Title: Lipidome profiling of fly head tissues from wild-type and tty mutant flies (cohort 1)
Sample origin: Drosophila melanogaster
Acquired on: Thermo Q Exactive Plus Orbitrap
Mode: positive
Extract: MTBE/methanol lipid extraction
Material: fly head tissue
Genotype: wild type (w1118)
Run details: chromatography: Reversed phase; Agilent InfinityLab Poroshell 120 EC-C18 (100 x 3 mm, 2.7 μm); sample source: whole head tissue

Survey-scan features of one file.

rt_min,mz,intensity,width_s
15.22,748.580,5.0e4,6
15.23,716.588,4.6e5,3
15.23,836.734,3.6e5,4
15.23,782.713,3.3e5,5
15.23,818.723,3.0e5,4
15.23,908.792,2.3e5,3
15.23,458.421,2.2e5,5
15.23,804.708,2.2e5,5
15.23,727.566,2.1e5,3
15.23,892.797,2.0e5,10
15.23,375.305,1.9e5,4
15.23,746.629,1.9e5,10
15.23,364.233,1.8e5,4
15.23,742.656,1.7e5,7
15.23,548.468,1.6e5,3
15.23,611.598,1.5e5,7
15.23,751.655,1.4e5,4
15.23,774.733,1.4e5,8
15.23,727.584,1.3e5,3
15.23,860.734,1.3e5,3
15.23,976.855,1.2e5,7
15.23,804.672,1.2e5,10
15.23,731.559,1.1e5,9
15.23,848.733,1.1e5,2
15.23,589.948,1.1e5,5
15.23,864.692,1.0e5,2
15.23,797.706,9.8e4,2
15.23,907.779,9.8e4,5
15.23,756.672,9.3e4,7
15.23,823.721,9.2e4,4
15.23,739.585,9.1e4,8
15.23,816.680,8.7e4,2
15.23,834.239,8.6e4,3
15.23,368.264,8.5e4,9
15.23,491.410,8.2e4,7
15.23,882.776,7.9e4,6
15.23,742.683,7.3e4,7
15.23,450.277,7.3e4,8
15.23,536.958,6.9e4,4
15.23,772.645,6.9e4,5
15.23,705.544,6.8e4,6
15.23,725.720,6.3e4,8
15.23,636.666,6.0e4,8
15.23,622.650,5.9e4,11
15.23,910.799,5.8e4,4
15.23,830.687,5.4e4,7
15.23,927.789,5.3e4,5
15.23,852.765,5.3e4,3
15.23,526.432,5.2e4,4
15.23,492.405,4.4e5,4
15.23,500.371,3.1e5,3
15.23,764.574,2.1e5,2
15.23,515.424,1.6e5,3
15.23,621.974,1.2e5,4
15.23,450.333,1.1e5,4
15.23,654.000,1.0e5,2
15.23,529.440,8.3e4,9
15.23,650.006,8.2e4,25
15.23,625.969,7.7e4,3
15.23,435.315,6.3e4,23
15.23,651.007,5.6e4,8
15.23,830.724,5.3e4,6
15.28,750.650,9.0e4,4
15.30,714.640,1.7e5,7
15.31,682.744,1.1e5,6
15.31,453.394,1.0e5,9
15.31,776.640,8.7e4,6
15.31,823.748,8.3e4,7
15.31,934.807,7.0e4,3
15.31,757.574,6.2e4,7
15.32,840.692,5.2e5,6
15.32,752.676,4.3e5,6
15.32,465.394,3.9e5,10
15.32,786.660,3.9e5,6
15.32,806.687,3.3e5,6
15.32,866.708,3.3e5,11
15.32,862.749,3.2e5,5
15.32,825.817,2.9e5,3
15.32,717.590,2.5e5,5
15.32,1058.660,2.3e5,7
15.32,837.737,2.2e5,4
15.32,566.624,2.0e5,5
15.32,890.781,2.0e5,3
15.32,797.732,1.8e5,5
15.32,850.750,1.8e5,6
15.32,729.600,1.6e5,11
15.32,769.674,1.5e5,24
15.32,726.625,1.5e5,7
15.32,824.733,1.3e5,3
15.32,893.800,1.3e5,12
15.32,803.767,1.3e5,8
15.32,909.795,1.2e5,5
15.32,833.707,1.1e5,5
15.32,832.240,1.1e5,4
15.32,577.519,1.1e5,3
15.32,776.749,1.1e5,4
15.32,703.586,9.6e4,7
15.32,826.714,9.3e4,5
15.32,753.644,9.2e4,7
15.32,777.672,8.9e4,5
